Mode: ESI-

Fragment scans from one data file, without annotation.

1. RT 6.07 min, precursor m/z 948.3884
547.129 18
522.341 17
345.086 24
235.183 17
215.856 100
186.209 18
96.942 18
92.932 17

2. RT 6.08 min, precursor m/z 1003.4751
621.062 19
445.707 20
327.719 18
215.819 100
193.092 19
182.860 18
85.929 17

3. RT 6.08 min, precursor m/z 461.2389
415.233 2
327.051 1
286.043 6
285.040 100
216.161 1
199.040 2
175.039 2
151.003 3
149.025 2
133.029 6
113.024 4
107.014 2
101.024 1
99.009 1
89.024 2
85.029 5
71.014 4
59.014 7

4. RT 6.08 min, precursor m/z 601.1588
601.160 11
565.137 2
559.275 4
557.170 5
521.149 3
515.159 3
497.148 5
479.138 5
117.928 3
116.928 100
115.920 32
113.024 2
101.024 3
100.933 2
99.926 17
85.029 2
71.014 5
59.014 8

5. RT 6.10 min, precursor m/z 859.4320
392.690 19
233.112 18
215.870 100
97.030 20
64.994 20

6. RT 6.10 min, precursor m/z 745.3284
424.368 89
316.330 93
303.837 97
260.736 99
67.084 100
67.054 90

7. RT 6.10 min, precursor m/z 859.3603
541.978 19
215.842 100
131.017 14
128.752 19

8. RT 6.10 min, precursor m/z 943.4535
422.356 21
417.392 19
325.396 27
244.103 17
216.151 100
110.984 17

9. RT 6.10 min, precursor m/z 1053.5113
930.703 17
246.247 13
215.856 100
168.832 16
100.879 15

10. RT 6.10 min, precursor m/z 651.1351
567.720 30
416.129 32
383.682 31
216.193 100
216.167 47
146.170 23

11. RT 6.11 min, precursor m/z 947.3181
918.283 100
867.222 96
449.476 79
382.192 69
164.877 68

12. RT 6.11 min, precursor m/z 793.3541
683.536 28
588.200 31
549.724 27
546.569 24
453.208 23
296.856 25
216.088 100
72.949 23
62.983 24

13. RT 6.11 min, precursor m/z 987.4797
235.812 22
230.824 21
216.168 38
216.143 100
200.878 20

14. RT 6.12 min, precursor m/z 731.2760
215.945 100
215.468 21
142.571 18
135.364 16
69.440 23
56.653 15
55.050 16
53.793 16

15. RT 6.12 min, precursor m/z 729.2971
466.107 26
386.053 28
333.216 29
330.118 27
216.994 100
178.140 25
135.044 34
93.939 22
79.940 24
64.894 22
61.025 25

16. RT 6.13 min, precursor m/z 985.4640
787.802 50
566.164 55
302.367 49
267.981 40
217.260 100
207.859 40

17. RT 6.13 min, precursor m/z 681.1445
330.127 25
222.758 20
216.347 100
157.394 23
66.902 20
52.709 20

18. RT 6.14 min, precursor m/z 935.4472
926.817 74
908.894 84
563.352 100
541.581 82

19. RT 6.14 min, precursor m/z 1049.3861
606.182 16
594.191 17
404.959 19
215.939 100
163.956 16
96.027 14

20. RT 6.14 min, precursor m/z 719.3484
534.747 24
384.548 22
249.901 21
216.262 100
68.510 20

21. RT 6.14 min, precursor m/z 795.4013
547.136 24
402.844 22
373.186 40
216.897 100
212.885 22
153.845 21
59.014 27

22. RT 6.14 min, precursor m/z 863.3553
521.872 85
183.824 100
146.935 72
89.120 73

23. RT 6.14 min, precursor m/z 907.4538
743.767 85
499.692 94
429.880 100
425.109 92
320.137 85
312.888 99
288.934 84

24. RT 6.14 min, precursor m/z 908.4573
619.129 74
513.032 78
376.929 71
303.819 100
241.955 67

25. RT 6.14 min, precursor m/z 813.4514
585.391 100
290.260 97
280.980 97
136.071 92

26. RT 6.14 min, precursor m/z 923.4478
599.951 18
531.305 16
526.540 16
215.931 100
134.850 16

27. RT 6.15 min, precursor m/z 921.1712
791.842 19
427.017 18
216.173 100
195.941 16
147.886 16

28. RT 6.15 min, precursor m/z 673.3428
590.393 6
289.884 6
227.128 15
209.118 100

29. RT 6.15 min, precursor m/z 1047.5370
329.667 21
292.715 18
216.023 100
128.276 16
119.376 17
117.372 18
111.549 19
104.176 20
101.187 15
74.166 18

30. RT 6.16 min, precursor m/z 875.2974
694.549 23
341.423 17
308.681 18
221.861 19
215.920 100
143.115 21

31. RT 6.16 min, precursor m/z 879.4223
755.070 24
395.918 19
382.756 19
356.274 20
329.906 22
216.089 100
174.816 18
134.821 19

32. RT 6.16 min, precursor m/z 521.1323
521.131 18
485.112 20
467.098 2
427.106 2
373.095 3
229.952 2
214.965 4
212.949 2
198.933 1
132.923 1
117.927 1
116.928 62
115.920 100
100.933 9
99.926 21
85.029 1
71.014 2
59.014 2

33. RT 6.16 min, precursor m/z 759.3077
654.953 79
430.328 100
392.361 94
351.759 86
159.115 76
119.144 70

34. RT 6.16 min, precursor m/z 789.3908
650.907 18
315.080 16
216.012 100
142.931 16

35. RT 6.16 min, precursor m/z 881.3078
479.867 26
462.249 26
431.456 25
216.158 100
216.133 43
202.872 26
128.922 23
75.071 23

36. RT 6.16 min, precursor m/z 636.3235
303.835 39
216.103 100
152.221 24
152.094 27
108.759 24
106.651 24
68.269 33
53.841 25

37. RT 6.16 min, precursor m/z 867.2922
684.041 25
216.386 100
205.771 22
168.287 24
157.726 26
118.470 24
82.730 23
69.715 22

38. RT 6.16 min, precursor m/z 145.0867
145.087 100
103.764 52
99.082 68
83.803 52
67.365 71

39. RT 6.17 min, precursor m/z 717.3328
652.118 77
610.047 83
510.653 80
485.386 99
481.664 77
459.253 89
404.362 90
303.832 100
300.335 69
134.084 73

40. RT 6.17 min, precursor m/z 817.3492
727.151 89
546.292 89
487.539 89
397.099 89
397.036 80
336.681 100
90.907 88
64.932 70

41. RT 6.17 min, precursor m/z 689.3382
215.875 100
209.118 30
146.158 15
130.142 15

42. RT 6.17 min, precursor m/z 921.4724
712.356 26
468.042 28
216.127 100
216.102 49

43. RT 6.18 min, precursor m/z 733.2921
708.807 17
609.633 17
264.009 17
215.931 100
67.023 16

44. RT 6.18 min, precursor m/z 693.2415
545.271 64
420.332 65
351.972 61
218.759 100
160.842 62
79.895 60
70.898 62

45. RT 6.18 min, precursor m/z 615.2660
402.608 28
217.174 100
213.446 27
198.004 32
138.545 30
57.416 27
51.224 26

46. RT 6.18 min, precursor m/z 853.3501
238.505 42
216.297 100
216.274 98
159.258 44
133.655 45
132.306 47
77.307 45

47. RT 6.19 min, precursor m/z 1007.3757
547.780 25
545.899 22
530.167 22
355.375 24
239.844 21
215.983 100
88.921 22

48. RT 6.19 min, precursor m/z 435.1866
435.182 100
289.165 31
267.072 15
264.096 15
251.165 18
249.061 42
220.105 16
185.118 45
161.046 22
135.045 24
113.024 55
101.024 23
99.009 20
85.029 57
75.009 25
73.029 17
71.014 67
59.014 78

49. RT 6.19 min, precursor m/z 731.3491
325.444 43
219.688 100
195.991 37
122.109 39
90.632 39
53.902 35

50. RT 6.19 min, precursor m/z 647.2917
642.116 20
578.851 23
215.806 100
104.095 22

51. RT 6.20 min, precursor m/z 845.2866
538.025 44
519.751 50
439.407 44
293.981 45
217.832 100
139.936 41
79.025 57

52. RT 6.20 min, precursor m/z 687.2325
674.746 24
567.264 24
303.832 21
216.125 100
193.014 16
116.928 39
106.921 18

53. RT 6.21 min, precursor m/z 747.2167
556.905 21
216.192 100
143.358 20
130.899 17
121.363 22
117.602 21
81.589 17
69.787 21
61.562 17
56.608 24

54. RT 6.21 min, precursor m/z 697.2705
447.114 29
218.191 21
218.167 58
152.012 100
108.021 80
57.982 17

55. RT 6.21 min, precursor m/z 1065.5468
1040.792 96
881.982 86
303.835 100
235.796 84
118.941 78

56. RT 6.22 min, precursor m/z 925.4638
584.371 20
565.836 19
496.805 19
469.363 18
215.874 100
201.818 17
111.913 17

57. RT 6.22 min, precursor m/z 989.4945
530.121 21
449.089 18
388.322 24
216.208 100

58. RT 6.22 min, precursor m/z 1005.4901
794.146 20
727.312 18
706.846 19
622.202 18
448.496 19
221.891 19
215.849 100
206.877 19
119.877 17
117.894 15
101.061 17

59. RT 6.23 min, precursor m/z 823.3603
423.644 39
387.724 44
335.460 39
293.797 37
216.515 91
216.489 100
191.273 37
184.314 46
125.097 32
91.583 40
86.188 31
71.186 36

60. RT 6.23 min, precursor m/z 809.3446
483.704 18
224.867 19
217.933 18
216.035 100

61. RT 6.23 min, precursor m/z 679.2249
483.933 90
443.092 100
280.014 92
152.012 84

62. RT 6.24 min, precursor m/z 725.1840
419.630 34
216.387 59
216.367 70
216.340 100
110.807 35

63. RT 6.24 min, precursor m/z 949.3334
791.322 19
760.668 20
328.190 19
216.121 100
70.946 16

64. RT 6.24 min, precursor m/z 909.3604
246.176 94
177.869 93
144.936 95
134.031 97
110.059 90
89.079 100

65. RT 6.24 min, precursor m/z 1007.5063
356.074 21
254.663 18
216.099 100
211.685 18
179.653 18
151.652 19
116.494 18
113.780 18
110.568 17
108.471 19
106.214 17
79.846 19

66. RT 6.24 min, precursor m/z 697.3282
493.739 66
474.527 70
337.367 66
303.844 100
291.722 71
152.010 86

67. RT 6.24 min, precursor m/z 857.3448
599.713 61
303.838 100
231.320 63
229.534 56
163.242 60
138.953 56
124.678 57
106.561 54
67.221 53
60.352 52

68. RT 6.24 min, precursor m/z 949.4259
540.308 24
243.812 26
216.218 100
133.826 21

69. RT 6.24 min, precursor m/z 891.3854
768.585 24
215.809 100
141.097 20
98.955 22

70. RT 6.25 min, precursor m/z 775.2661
626.355 81
475.455 88
424.756 86
303.826 100
201.888 85
92.922 77

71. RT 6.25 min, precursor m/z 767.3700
758.282 20
215.985 100
174.774 19
89.764 18
83.398 20
64.111 18
62.038 18
60.688 20

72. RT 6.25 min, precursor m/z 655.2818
608.565 21
217.923 38
217.900 44
217.021 23
209.117 100

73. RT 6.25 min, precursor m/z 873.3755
814.581 18
427.274 20
303.837 17
251.752 15
215.877 100
98.902 18

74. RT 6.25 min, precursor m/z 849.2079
518.271 16
366.755 19
347.789 15
258.303 16
215.841 100
171.919 18
77.977 13
60.999 14
